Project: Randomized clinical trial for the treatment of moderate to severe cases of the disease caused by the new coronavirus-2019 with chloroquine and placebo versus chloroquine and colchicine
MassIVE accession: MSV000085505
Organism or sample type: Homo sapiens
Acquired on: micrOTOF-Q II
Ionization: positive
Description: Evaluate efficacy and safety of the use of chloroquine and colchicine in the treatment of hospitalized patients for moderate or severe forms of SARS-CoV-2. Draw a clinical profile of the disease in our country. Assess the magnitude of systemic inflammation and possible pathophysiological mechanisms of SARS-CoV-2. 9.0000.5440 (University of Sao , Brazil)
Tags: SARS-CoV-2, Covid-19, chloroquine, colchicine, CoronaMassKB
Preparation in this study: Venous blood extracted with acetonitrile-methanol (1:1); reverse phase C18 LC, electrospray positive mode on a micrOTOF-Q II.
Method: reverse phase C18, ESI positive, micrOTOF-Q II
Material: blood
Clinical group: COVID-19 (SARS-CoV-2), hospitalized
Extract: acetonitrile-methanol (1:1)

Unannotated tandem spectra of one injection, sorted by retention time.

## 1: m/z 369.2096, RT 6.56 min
W 0-10%: 89.0541; 328.2018; 133.0828; 303.9422; 147.0586; 334.2185; 345.9525; 363.4498; 226.2420; 342.1768; 362.4102; 145.1857 | M 10-50%: 344.0633; 149.8744; 272.7144; 354.8369; 121.0846; 269.1427; 360.1096 | S 50-100%: 103.0364

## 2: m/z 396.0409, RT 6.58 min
W 0-10%: 299.0943; 341.9445; 277.0307; 362.0061; 332.2201; 294.0762; 152.8564; 378.2774; 305.8620; 293.9366; 293.2784 | M 10-50%: 225.1048; 286.8559; 220.1219; 133.0887; 316.0122; 295.1665 | S 50-100%: 103.0387

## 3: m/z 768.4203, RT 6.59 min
W 0-10%: 752.3972; 323.1667; 499.2752; 411.2216; 104.0389; 367.1910; 753.3986; 543.3082; 706.3773; 279.1373; 705.3815; 412.2214; 649.3472; 764.8624; 353.2097; 325.1852; 519.2494; 632.3423; 588.3080; 764.5823; 561.3285; 313.1855 | M 10-50%: 103.0360; 751.3935 | S 50-100%: 768.4183

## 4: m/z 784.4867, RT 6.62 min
W 0-10%: 442.2511; 513.9894; 353.2191; 535.8858; 431.3762; 110.0787; 324.0668; 397.2573; 441.2578; 349.0122; 485.2993; 523.2766; 326.1019; 73.9601; 374.9156; 489.9799; 529.3345; 651.0487; 300.0671; 672.0189; 620.2474; 526.9239; 595.9360; 571.8088; 583.0574; 770.4280; 309.1954; 462.2362; 731.3420; 464.2171; 624.1968; 467.0051; 720.9069 | M 10-50%: 768.4704; 767.4520 | S 50-100%: 784.4849

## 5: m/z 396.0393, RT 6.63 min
W 0-10%: 279.1494; 262.0600; 315.8662 | M 10-50%: 367.1894; 104.0380; 326.1092; 350.1157; 105.0403; 393.2018; 371.2321; 297.0879; 265.0107; 113.0454; 97.0042; 125.0494; 323.1715; 322.1089; 199.8684; 394.1929; 388.8974 | S 50-100%: 103.0383

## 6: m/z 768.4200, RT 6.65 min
W 0-10%: 752.3994; 323.1773; 455.2477; 411.2157; 705.3823; 517.2908; 367.2068; 368.1874; 279.1477; 121.0776; 499.2556; 706.3823; 751.6564; 295.1713; 385.2076; 518.1115; 397.2473; 311.1402; 649.3499; 429.2252; 543.3533; 131.0657; 119.0682; 705.5847; 320.9131; 456.2432; 383.2403; 606.1184; 650.3867 | M 10-50%: 103.0365; 751.4006 | S 50-100%: 768.4191

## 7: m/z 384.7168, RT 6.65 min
W 0-10%: 302.0218; 87.0395; 118.0933; 371.2276; 290.9805; 255.1262; 288.1829; 233.8566; 257.9527; 104.0386; 339.9810; 367.1875; 112.0879; 331.1982; 295.1942; 297.1476; 318.9955; 321.1644; 324.0774; 105.0651; 134.1201; 307.9314; 270.2469; 368.9005; 278.6911; 102.9175; 79.0785; 104.8767 | M 10-50%: 117.0920; 133.0775 | S 50-100%: 103.0364

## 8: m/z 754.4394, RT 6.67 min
W 0-10%: 110.0797; 104.0373; 518.1025; 429.2302; 751.3786; 621.9404; 693.6043; 752.3803; 368.1737; 326.0674; 113.0568; 339.1700; 641.6075; 404.2818; 421.9724; 506.0312; 650.3585; 280.1352; 357.0845; 502.1325; 700.4740; 727.4975; 457.2507; 531.9980; 681.9789; 263.0137; 274.1064; 287.1389; 345.9700; 393.1273; 532.2615; 562.9230 | M 10-50%: 737.4193; 103.0353; 738.4183 | S 50-100%: 754.4409

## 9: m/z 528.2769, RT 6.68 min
M 10-50%: 103.0300; 485.0585; 370.1394; 273.2216; 350.9837; 251.1759; 332.2213; 317.2395; 324.1439; 132.0982; 279.2147; 438.2459; 325.1288; 278.1423; 141.0126; 285.2232; 341.0152; 394.1558; 275.0285; 359.1893; 397.0210; 420.9490; 423.3534; 525.8950; 288.1426; 95.0535; 287.9718; 443.2453; 297.2097; 121.0433; 327.1439; 319.1459; 454.2666; 455.2641; 307.9001 | S 50-100%: 110.0688

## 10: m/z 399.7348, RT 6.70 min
W 0-10%: 302.0121; 327.1979; 294.1594; 371.2144; 385.0074; 266.0165; 309.0591; 134.0891; 303.8541; 375.7889; 117.0920; 309.1744; 253.0258; 287.0505; 105.0359; 303.1438; 356.8629; 284.1821; 297.1496; 333.1698; 296.0881; 304.8373; 341.9035 | M 10-50%: 133.0799; 104.0370; 283.1725; 273.0498 | S 50-100%: 103.0359

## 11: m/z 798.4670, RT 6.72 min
W 0-10%: 104.0355; 115.0828; 383.2297; 373.1679; 783.4334; 411.2125; 398.1473; 697.4819; 459.0885; 573.3192; 431.1429; 664.4344; 133.0850; 328.0981; 463.2352; 394.9993; 290.8564; 628.2523; 663.2417; 765.1623; 274.0756; 309.1843; 345.1790; 412.2121; 502.2473; 513.2374; 693.3610; 736.4406; 101.0672; 670.8475; 475.1763 | M 10-50%: 781.4390; 782.4503; 103.0354; 120.0821 | S 50-100%: 798.4645

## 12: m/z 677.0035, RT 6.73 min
M 10-50%: 281.1572; 384.2642; 300.1639; 310.1403; 350.1506; 127.0834; 577.2689; 263.1362; 307.1264; 395.2277; 563.2813; 129.0626; 352.1259; 413.2568; 464.2209; 282.1483; 308.1291; 351.1391; 621.2693; 577.7786; 103.0366; 421.1766; 279.1241; 393.2021; 663.3385; 262.1372; 447.1952; 396.2343; 671.3320; 366.2400; 443.2009 | S 50-100%: 110.0726; 412.2556; 299.1687; 367.2273; 394.2394

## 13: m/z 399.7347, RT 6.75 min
W 0-10%: 113.0598; 397.0252; 265.1478; 385.2419; 132.0795; 289.1187; 355.0333; 327.2024; 345.8665; 351.1992; 268.9756; 283.0952; 302.1082; 267.1890; 303.0616; 359.8967; 108.8706; 131.9848; 382.7686; 382.9220; 383.1276 | M 10-50%: 133.0837; 134.0831; 104.0386; 384.2234 | S 50-100%: 103.0351

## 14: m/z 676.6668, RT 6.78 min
W 0-10%: 382.1831; 539.6221; 155.0764; 337.1639; 103.0574; 141.0698; 663.3424; 312.1367; 323.1721; 385.2834; 471.5756; 671.3129; 553.1575 | M 10-50%: 384.2588; 394.2446; 367.1883; 263.1397; 352.1210; 120.0753; 395.2442; 127.0806; 577.7685; 282.1398; 577.3499; 366.2424; 524.2231; 671.0044; 464.2050; 350.1376; 412.3738; 465.2266; 429.2473; 466.2476 | S 50-100%: 412.2456; 110.0700; 299.1686

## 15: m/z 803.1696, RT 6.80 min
W 0-10%: 115.0862; 103.0469; 355.1318; 416.1806; 121.0827; 496.1779; 497.1915; 398.1755; 633.2378; 254.1241; 452.1775; 129.1040; 382.1460; 309.1062; 279.1441; 588.1997; 390.1697; 525.2682; 328.1603; 381.1330; 327.1466; 364.1144; 770.3046; 351.1800; 468.2135; 370.2050; 529.6039; 102.0454; 399.1685; 253.1464; 290.1239; 489.2260; 790.6713 | M 10-50%: 106.0471; 110.0662 | S 50-100%: 120.0776

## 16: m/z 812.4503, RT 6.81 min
W 0-10%: 796.4075; 490.1701; 478.8250; 397.2697; 629.3690; 443.9113; 810.5117; 362.0271; 110.0767; 543.3764; 131.0672; 442.0994; 501.2585; 120.0766; 368.1813; 661.5921; 350.8584; 640.2612; 469.0962; 715.4702; 289.1525; 455.2675; 104.0372; 579.2510; 707.2109; 749.4175; 99.0427; 674.7249; 719.8804; 689.0417; 383.2459; 795.4170; 511.9178 | M 10-50%: 797.3999 | S 50-100%: 812.4424; 103.0370

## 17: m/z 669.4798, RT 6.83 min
W 0-10%: 121.0862; 129.0996; 102.0468; 115.0861; 108.0514; 381.1414; 441.1846; 101.0633; 653.2788; 496.1921; 628.7002; 626.3110; 283.1231; 384.1513; 390.1486; 509.1804; 398.1743; 619.8141; 633.2930; 457.2125; 304.1773; 341.1561; 372.1548; 524.1972; 455.2235; 460.1956; 624.2236; 267.1151; 306.1382; 363.1481; 622.3060; 154.0829 | M 10-50%: 110.0677; 103.0514; 106.0523 | S 50-100%: 120.0764

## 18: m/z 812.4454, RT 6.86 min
M 10-50%: 395.0919; 412.4142; 447.1314; 797.4249; 367.1848; 471.1962; 398.0545; 463.1185; 133.0785; 327.1087; 430.0596; 602.0790; 279.1541; 323.1636; 609.8615; 797.5983; 340.0512; 368.1844; 574.9393; 291.1750; 311.0606; 469.1820; 412.8906; 612.1766; 749.3856; 482.1382; 497.1034; 557.4013; 298.0302; 784.3491; 809.0316 | S 50-100%: 103.0384; 795.4081; 796.4419; 387.0614; 363.2452

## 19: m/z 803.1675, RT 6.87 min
W 0-10%: 441.2115; 121.0833; 497.2570; 597.3102; 280.1696; 101.0671; 326.1726; 443.1906; 305.1214; 315.1219; 468.0789; 487.7900; 440.2772; 246.9748; 129.1344; 328.1192; 646.9166; 385.2107; 480.2283; 633.2607; 297.1175; 343.2026; 429.9418; 316.0824; 710.3985; 588.3290; 127.0365; 394.9574; 473.2744 | M 10-50%: 110.0726; 106.0461; 342.1675; 325.1800; 274.1328; 102.0516 | S 50-100%: 120.0798

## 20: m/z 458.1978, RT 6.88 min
M 10-50%: 302.0153; 266.1317; 147.0621; 123.0744; 158.0417; 362.0626; 330.1172; 121.0605; 299.0525; 339.8710; 416.8588; 112.1129; 140.9831; 327.9551; 271.1358; 369.2637; 370.9559; 282.2001; 377.0514; 422.0544; 434.8334; 418.0217; 362.8421; 371.1782; 267.9671; 322.9301; 367.1950; 103.0570; 306.0094; 425.0639; 291.7973; 346.1231 | S 50-100%: 265.1492; 151.0719; 397.2000; 95.0077

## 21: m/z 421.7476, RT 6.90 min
W 0-10%: 397.2272; 309.2505; 390.3073; 321.0353; 338.7532; 108.9714; 383.1189; 389.1716; 121.0674; 383.8733; 371.7142 | M 10-50%: 133.0800; 323.9142; 415.2378; 165.0145; 297.1807; 341.9144 | S 50-100%: 103.0377

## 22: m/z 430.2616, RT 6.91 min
W 0-10%: 110.0620; 260.0566; 335.0742; 117.0902; 145.0676; 272.0865; 104.0419; 131.0715; 351.1996; 369.0650; 301.7910; 371.2422; 147.0635; 287.0804; 311.1952; 416.2501; 220.8824; 389.1584; 108.9192; 283.1572; 423.1460; 88.9881 | M 10-50%: 323.1674; 133.0875; 327.1954; 265.2218; 256.2089; 318.9751; 311.8984 | S 50-100%: 103.0372

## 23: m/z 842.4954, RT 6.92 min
M 10-50%: 274.0802; 826.4802; 302.0134; 686.3039; 827.0936; 548.3277; 808.4280; 505.1587; 610.9567; 780.0424; 651.2123; 839.4540; 447.0813; 825.4683; 459.2636; 708.9112; 812.9897; 517.3005; 704.2163; 131.0596; 612.9633; 739.4116; 105.9988; 360.1461; 110.0606; 737.0553; 277.2876; 417.6836; 487.2397 | S 50-100%: 103.0320; 842.4844; 644.9418; 104.0302; 262.1462; 463.1792; 599.0007

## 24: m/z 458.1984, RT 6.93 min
W 0-10%: 296.1073; 440.6595; 266.1875; 338.8873; 444.2643; 334.8646 | M 10-50%: 103.0300; 285.8748; 271.1269; 289.1963; 317.0270; 419.0944; 302.0064; 373.8156; 249.1523; 321.1437; 133.0371; 367.2204; 399.9337; 96.0441; 397.2248; 364.9346; 109.0740; 260.1531; 341.0482; 423.1542; 95.0084; 266.2648; 383.2411; 405.2449; 443.0704 | S 50-100%: 151.0735; 345.9957; 265.1411; 443.2085; 311.1593

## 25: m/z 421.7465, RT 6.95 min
W 0-10%: 267.9105; 284.1771; 362.7668 | M 10-50%: 302.0031; 292.2030; 329.2160; 112.0993; 229.8591; 295.9108; 131.0767; 121.0807; 308.0147; 365.2196; 399.8299; 119.0612; 404.2354; 104.0772; 388.6977; 379.0514; 371.2090; 110.9370; 322.2719; 404.9518 | S 50-100%: 103.0673; 133.0886; 351.2009

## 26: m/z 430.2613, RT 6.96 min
W 0-10%: 344.2388; 120.9662; 224.2733; 103.8584; 256.2782 | M 10-50%: 122.0516; 283.1801; 253.1113; 395.1238; 368.1985; 256.1275; 309.1823; 303.0336; 314.0602; 399.8079; 337.0048; 367.1711; 397.2850 | S 50-100%: 103.0360

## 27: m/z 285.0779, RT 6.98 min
W 0-10%: 259.0786; 269.0492; 118.0786; 267.1634; 104.0455; 139.0060; 154.0371; 129.0347; 137.0645; 114.0833; 119.0614; 138.0019; 257.1025; 188.8113; 194.0952; 241.0527; 259.3218; 92.9824 | M 10-50%: 91.0492 | S 50-100%: 285.0777

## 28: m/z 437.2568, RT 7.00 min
W 0-10%: 117.1062; 263.1268; 435.1306; 95.0523; 121.0787; 283.1713; 89.0481; 264.1866; 281.1603; 339.1820; 367.2303; 310.1458; 371.2133; 327.1923; 268.0855; 297.1421; 304.9177; 257.0194; 359.1725; 393.2070; 323.1454; 383.2285; 376.1217; 292.2032; 299.1158; 389.9920 | M 10-50%: 358.2263; 377.2241; 334.9835; 347.7762; 415.2510; 147.1017; 265.1744; 269.8579 | S 50-100%: 103.0383

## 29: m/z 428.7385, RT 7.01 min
W 0-10%: 293.1473; 114.0643; 67.0493; 105.0337; 104.0350; 270.8458; 284.0214; 348.7797; 283.1616; 314.8441; 281.0992; 291.9911; 403.8689; 325.7867; 89.0911; 404.9589; 323.1833; 380.3379 | M 10-50%: 411.2079 | S 50-100%: 103.0338

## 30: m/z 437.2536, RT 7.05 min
W 0-10%: 249.8505; 113.9529; 307.1958; 279.1388; 283.1818; 117.0866; 341.1775; 339.8924; 367.1717; 417.9515; 282.1808; 416.2512; 435.1450; 311.2043; 360.1613; 299.1175; 331.8021; 295.1575; 284.9954; 358.9980; 132.9051; 353.2286 | M 10-50%: 269.0847; 133.0955 | S 50-100%: 103.0369

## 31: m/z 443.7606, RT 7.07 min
W 0-10%: 291.1136; 131.1033; 309.1862; 103.9904; 442.0833; 256.0739; 284.1811; 429.2467; 325.7495; 117.1180; 345.0819; 302.0069 | M 10-50%: 327.1881; 411.2146; 402.1075; 308.0257; 433.1610; 282.1354; 133.0835; 346.0088; 295.1635 | S 50-100%: 103.0325

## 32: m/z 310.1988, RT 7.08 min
W 0-10%: 304.1022; 271.0910; 106.9944 | M 10-50%: 104.0491; 130.9753; 107.0772; 295.9888; 276.1229 | S 50-100%: 310.1975

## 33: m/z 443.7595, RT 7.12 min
W 0-10%: 309.2421; 185.0467; 389.8535; 425.8224; 430.4807 | M 10-50%: 302.0048; 401.2563; 293.9719; 365.1564; 131.0802; 428.1856; 430.3036; 263.1515; 346.0058; 398.1371; 292.1261; 266.1171; 343.0934; 286.0956; 383.9842; 307.0333; 270.9823; 331.1938; 385.4757; 325.8835 | S 50-100%: 103.0392

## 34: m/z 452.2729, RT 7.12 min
W 0-10%: 198.0301; 395.3871; 120.0699; 409.1068; 103.1365; 272.9039; 341.3208; 319.0732; 429.7867; 399.2903 | M 10-50%: 397.2292; 354.9799; 126.0111; 365.9042; 101.0526; 283.1862; 332.8047; 342.8806; 323.1877; 117.9733; 357.8755; 287.1599; 431.0309; 368.2158; 375.9224; 150.9634; 341.1842; 319.8409; 338.0693; 415.2310; 436.1788 | S 50-100%: 103.0366

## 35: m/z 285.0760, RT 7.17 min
W 0-10%: 257.1862; 93.0203; 260.8726; 119.0232 | M 10-50%: 192.0631; 258.0785; 96.0390; 104.0673; 128.9391; 266.2118; 117.0552; 123.0367; 269.1135; 155.0416; 154.0558; 143.0451; 158.0397; 258.8780; 127.0301; 93.8884; 220.8653; 274.6951 | S 50-100%: 257.0795

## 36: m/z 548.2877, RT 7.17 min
M 10-50%: 436.0094; 367.1883; 309.1428; 265.1091; 485.2315; 403.9708; 532.0536; 274.0550; 322.9174; 383.2083; 455.1308; 121.0763; 249.0779; 435.1311; 487.2296; 335.1018; 380.2913; 411.2399; 120.0815; 394.0817; 279.1599; 285.1877; 297.1487; 343.8817; 413.7577; 533.2505; 444.0290; 351.9529; 432.9511; 363.2115; 468.9327; 471.1558; 102.0525 | S 50-100%: 103.0368; 531.2560; 110.0693

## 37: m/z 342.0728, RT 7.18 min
W 0-10%: 168.0717; 315.3531; 325.0726; 281.0443; 262.0926; 302.0219; 117.0596; 99.0832; 268.0723; 284.0347; 115.0354; 136.0144; 297.0477; 289.0824; 304.0730; 305.0772; 109.0370; 323.7875; 260.8589; 272.0543; 285.7440; 260.9784; 340.2978; 296.8564; 328.9943; 322.3760; 337.0723; 277.0354; 327.8284; 289.7859; 306.7483; 265.9022 | M 10-50%: 324.0657; 326.0663; 296.0388 | S 50-100%: 342.0748

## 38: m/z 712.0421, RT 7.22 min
M 10-50%: 129.0970; 326.0832; 159.0887; 693.3796; 339.2095; 293.1216; 306.1338; 542.9520; 252.0943; 606.0599; 315.1398; 302.1589; 447.6968; 640.2958; 104.0603; 568.4188; 710.4203; 346.0555; 421.1591; 445.7297; 473.8155; 649.3247; 275.1545; 320.1454; 344.9400; 383.2418; 616.1659; 704.3917; 441.1306; 525.8952; 671.9900; 102.0584; 340.2741; 340.9896; 391.7937 | S 50-100%: 116.0704

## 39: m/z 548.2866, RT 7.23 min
M 10-50%: 279.1780; 323.1645; 385.2024; 417.2141; 466.2199; 376.9566; 422.0329; 530.3089; 105.0718; 116.9846; 334.9451; 384.0091; 485.2556; 354.2130; 450.9339; 295.2053; 494.3080; 299.2269; 384.2274; 108.9180; 263.1393; 327.7586; 382.1655; 391.9561; 409.1112; 410.9971; 427.2415; 338.0183; 344.8456; 429.2418; 477.9044; 545.2917; 95.0096; 315.2190 | S 50-100%: 531.2752; 103.0395

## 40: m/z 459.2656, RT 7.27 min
M 10-50%: 106.0637; 323.1613; 367.1879; 351.1982; 397.9578; 104.0382; 141.0052; 346.1200; 87.0376; 133.0736; 134.9712; 279.1177; 349.9633; 341.0487; 386.1354; 108.0760; 423.0780; 258.0263; 344.0111; 371.9631; 331.9837; 364.0440; 281.1366; 105.0712; 325.0305; 341.1829; 416.2185; 303.7334; 422.1336; 322.2036; 348.9456; 364.8250 | S 50-100%: 439.0749; 103.0375; 346.0232; 397.2150
